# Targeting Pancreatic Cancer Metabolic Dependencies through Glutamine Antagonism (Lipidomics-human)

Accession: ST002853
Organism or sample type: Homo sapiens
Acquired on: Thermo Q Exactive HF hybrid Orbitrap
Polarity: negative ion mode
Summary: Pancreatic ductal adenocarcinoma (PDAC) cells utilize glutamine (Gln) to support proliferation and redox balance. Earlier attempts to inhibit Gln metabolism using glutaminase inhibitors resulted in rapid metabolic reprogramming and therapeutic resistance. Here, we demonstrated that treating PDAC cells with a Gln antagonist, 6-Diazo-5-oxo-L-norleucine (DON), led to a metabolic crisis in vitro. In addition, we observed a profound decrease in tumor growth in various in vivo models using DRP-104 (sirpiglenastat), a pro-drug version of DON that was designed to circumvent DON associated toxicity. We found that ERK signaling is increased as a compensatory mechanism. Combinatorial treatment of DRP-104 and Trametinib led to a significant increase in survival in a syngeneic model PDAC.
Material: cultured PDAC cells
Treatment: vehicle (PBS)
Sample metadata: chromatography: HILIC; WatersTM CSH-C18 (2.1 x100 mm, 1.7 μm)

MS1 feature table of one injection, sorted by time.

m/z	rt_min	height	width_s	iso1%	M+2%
348.3864	24.92	6.8e4	16	59	-
302.8988	24.92	5.7e4	24	-	-
242.9443	24.92	4.9e4	17	-	-
166.9949	24.92	4.6e4	16	-	-
791.7366	24.92	4.4e4	14	-	-
77.7323	24.92	3.7e4	20	-	-
362.8900	24.92	3.5e4	15	-	-
91.0364	24.92	3.2e4	14	-	-
771.7394	24.92	3.0e4	31	-	-
82.9725	24.92	2.8e4	23	-	-
354.8908	24.92	2.7e4	9	-	-
77.7999	24.92	2.7e4	11	-	-
93.4779	24.92	2.6e4	12	-	-
121.4944	24.92	2.6e4	15	-	-
142.9808	24.92	2.4e4	17	-	-
897.7035	24.92	2.4e4	10	-	-
232.9236	24.92	2.2e4	7	-	-
838.0546	24.92	1.8e4	17	-	-
718.7581	24.94	9.3e4	29	-	-
82.9734	24.94	9.1e4	22	-	-
77.7434	24.94	7.0e4	13	-	-
121.4665	24.94	6.5e4	10	-	-
77.7560	24.94	4.5e4	16	-	-
332.9000	24.94	3.4e4	22	-	-
121.4433	24.94	3.0e4	11	-	-
194.8678	24.94	3.0e4	40	-	-
378.8850	24.94	2.9e4	10	-	-
77.7916	24.94	2.6e4	18	-	-
77.7571	24.94	2.5e4	10	-	-
256.2352	24.94	2.1e4	9	-	-
121.5144	24.94	2.0e4	22	-	-
121.5432	24.94	2.0e4	10	-	-
77.7536	24.97	8.0e4	6	-	-
100.9665	24.97	5.5e4	5	-	-
94.9961	24.97	5.2e4	16	-	-
500.8132	24.97	4.7e4	10	-	-
77.7655	24.97	4.1e4	6	-	-
310.8765	24.97	3.4e4	25	-	-
158.9338	24.97	3.0e4	23	-	-
130.0858	24.97	2.8e4	27	-	-
124.0001	24.97	2.8e4	15	-	-
121.5170	24.97	2.5e4	19	-	-
292.9074	24.97	2.3e4	24	-	-
121.5362	24.97	2.2e4	5	-	-
77.7714	24.97	2.2e4	18	-	-
220.2234	24.97	2.1e4	20	-	-
233.1538	24.97	2.1e4	38	-	-
682.7645	24.97	2.0e4	23	-	-
77.8109	24.97	2.0e4	14	-	-
77.7205	24.97	1.9e4	18	-	-
93.4800	24.97	1.9e4	10	-	-
453.8489	24.99	8.0e4	23	-	-
238.9121	24.99	7.0e4	25	-	-
121.4653	24.99	6.1e4	14	-	-
121.5525	24.99	5.8e4	5	-	-
101.9793	24.99	4.3e4	22	-	-
224.9054	24.99	3.1e4	22	-	-
163.0334	24.99	2.8e4	22	-	-
121.5202	24.99	2.7e4	16	-	-
220.1781	24.99	2.5e4	24	-	-
121.5260	24.99	2.2e4	26	-	-
508.8343	24.99	2.2e4	17	-	-
173.9566	24.99	1.9e4	9	-	-
77.7761	25.01	6.3e4	7	-	-
486.0276	25.01	6.0e4	5	-	-
121.4639	25.01	5.5e4	5	-	-
526.8270	25.01	3.7e4	29	-	-
220.9012	25.01	3.2e4	28	-	-
77.7315	25.01	2.7e4	23	-	-
134.9723	25.01	2.1e4	6	-	-
228.9916	25.03	1.0e5	9	-	-
200.9565	25.03	6.6e4	33	-	-
140.9468	25.03	5.3e4	12	-	-
158.9330	25.03	3.3e4	33	-	-
156.9070	25.03	2.9e4	20	-	-
294.9914	25.03	2.8e4	9	-	-
269.0009	25.03	2.6e4	9	-	-
662.7677	25.03	2.5e4	44	-	-
100.0004	25.03	2.0e4	9	-	-
141.9801	25.03	2.0e4	32	-	-
77.7549	25.05	7.3e4	9	-	-
91.0052	25.05	2.9e4	19	-	-
134.9842	25.05	2.7e4	22	-	-
609.7853	25.05	2.7e4	48	-	-
121.5110	25.07	3.8e4	4	-	-
121.5547	25.07	3.2e4	6	-	-
178.9330	25.07	1.9e4	9	-	-
121.4880	25.09	6.3e4	8	-	-
101.0029	25.09	5.3e4	15	-	-
188.8931	25.09	4.5e4	7	-	-
141.0075	25.09	4.3e4	13	-	-
77.7782	25.09	4.1e4	5	-	-
77.7893	25.09	3.3e4	17	-	-
121.5335	25.09	2.2e4	6	-	-
121.0283	25.09	2.1e4	23	-	-
114.9362	25.13	3.3e4	13	-	-
90.9857	25.15	4.1e4	8	-	-
156.9774	25.15	2.2e4	36	-	-
94.9961	25.17	5.0e4	19	-	-
125.8988	25.17	3.7e4	29	-	-
95.0084	25.17	1.8e4	17	-	-
162.9972	25.19	8.7e4	8	-	-
450.8400	25.19	7.9e4	17	-	-
470.8359	25.19	4.6e4	18	-	-
156.9072	25.19	2.8e4	9	-	-
397.8579	25.22	9.7e4	19	-	-
146.9648	25.22	6.9e4	8	-	-
576.7996	25.22	3.4e4	23	-	-
93.0175	25.22	2.9e4	93	-	-
91.0368	25.22	2.5e4	17	-	-
121.4861	25.22	2.4e4	9	-	-
112.9843	25.26	2.2e4	79	-	-
606.7776	25.26	1.8e4	16	-	-
414.8462	25.28	3.0e4	14	-	-
467.8271	25.28	2.2e4	14	-	-
146.9648	25.31	9.8e4	14	-	-
90.9543	25.31	4.8e4	8	-	-
361.8636	25.31	3.4e4	14	-	-
408.8537	25.31	2.0e4	14	-	-
447.8312	25.33	2.0e4	16	-	-
341.8677	25.35	4.0e4	12	-	-
425.8411	25.35	2.1e4	10	-	-
94.9750	25.35	1.9e4	24	-	-
456.8333	25.35	1.8e4	17	-	-
288.8859	25.38	5.2e4	17	-	-
308.8822	25.38	4.3e4	14	-	-
235.9038	25.38	3.4e4	12	-	-
352.8633	25.38	2.4e4	14	-	-
255.9001	25.40	4.0e4	12	-	-
416.8407	25.40	4.0e4	15	-	-
372.8595	25.40	3.1e4	11	-	-
516.7874	25.40	2.0e4	11	-	-
349.8552	25.40	2.0e4	11	-	-
90.9542	25.42	4.7e4	7	-	-
157.1222	25.42	2.5e4	68	-	-
74.9926	25.42	2.1e4	31	-	-
350.8692	25.45	5.0e4	14	-	-
114.9354	25.45	3.7e4	45	-	-
154.9465	25.45	3.6e4	15	-	-
450.8168	25.45	2.0e4	12	-	-
296.8728	25.45	1.9e4	11	-	-
316.8692	25.45	1.8e4	11	-	-
107.9328	25.47	6.0e4	19	-	-
310.8769	25.47	5.6e4	15	-	-
90.9855	25.47	4.0e4	14	-	-
410.8241	25.47	3.6e4	11	-	-
172.9699	25.47	2.0e4	34	-	-
344.8525	25.49	4.5e4	13	-	-
278.8807	25.49	4.4e4	13	-	-
114.9366	25.49	3.8e4	24	-	-
432.8147	25.49	2.4e4	13	-	-
121.4878	25.49	2.0e4	11	-	-
77.7777	25.49	1.9e4	15	-	-
178.9332	25.52	7.1e4	19	-	-
366.8430	25.52	3.5e4	11	-	-
326.8507	25.54	5.5e4	13	-	-
426.7977	25.54	3.1e4	11	-	-
466.7897	25.54	1.8e4	11	-	-
360.8263	25.56	3.0e4	13	-	-
121.5322	25.56	2.0e4	14	-	-
304.8600	25.56	1.9e4	14	-	-
448.7891	25.56	1.8e4	11	-	-
442.7712	25.59	2.1e4	12	-	-
342.8243	25.61	5.5e4	16	-	-
382.8169	25.61	2.9e4	12	-	-
116.9354	25.63	4.2e4	13	-	-
169.0977	25.63	3.0e4	23	-	-
464.7623	25.63	2.0e4	12	-	-
121.5324	25.63	1.8e4	8	-	-
398.7903	25.66	3.6e4	13	-	-
294.8545	25.66	2.4e4	13	-	-
480.7356	25.66	2.1e4	20	-	-
94.9629	25.68	7.5e4	12	-	-
96.9760	25.68	5.6e4	56	-	-
156.9511	25.68	1.9e4	45	-	-
90.9547	25.71	5.0e4	42	-	-
125.8988	25.73	3.3e4	21	-	-
156.9504	25.73	2.6e4	26	-	-
91.0051	25.73	2.4e4	9	-	-
134.9149	25.73	1.8e4	12	-	-
121.5309	25.76	2.5e4	10	-	-
121.4871	25.76	2.4e4	10	-	-
194.9068	25.78	3.1e4	24	-	-
93.0175	25.78	2.1e4	10	-	-
116.9812	25.80	8.7e4	27	-	-
414.7645	25.80	3.9e4	31	-	-
360.7961	25.80	2.4e4	33	-	-
77.7749	25.80	2.2e4	8	-	-
77.7530	25.80	1.9e4	7	-	-
96.9875	25.80	1.8e4	24	-	-
72.9799	25.83	5.9e4	15	-	-
182.9304	25.83	5.2e4	36	-	-
90.9860	25.83	4.7e4	22	-	-
236.9259	25.83	2.9e4	11	-	-
91.0367	25.83	2.6e4	19	-	-
121.5289	25.83	2.5e4	10	-	-
154.9494	25.83	1.9e4	14	-	-
358.7983	25.85	9.0e4	33	-	-
94.9631	25.85	6.8e4	10	-	-
336.8165	25.85	5.1e4	18	-	-
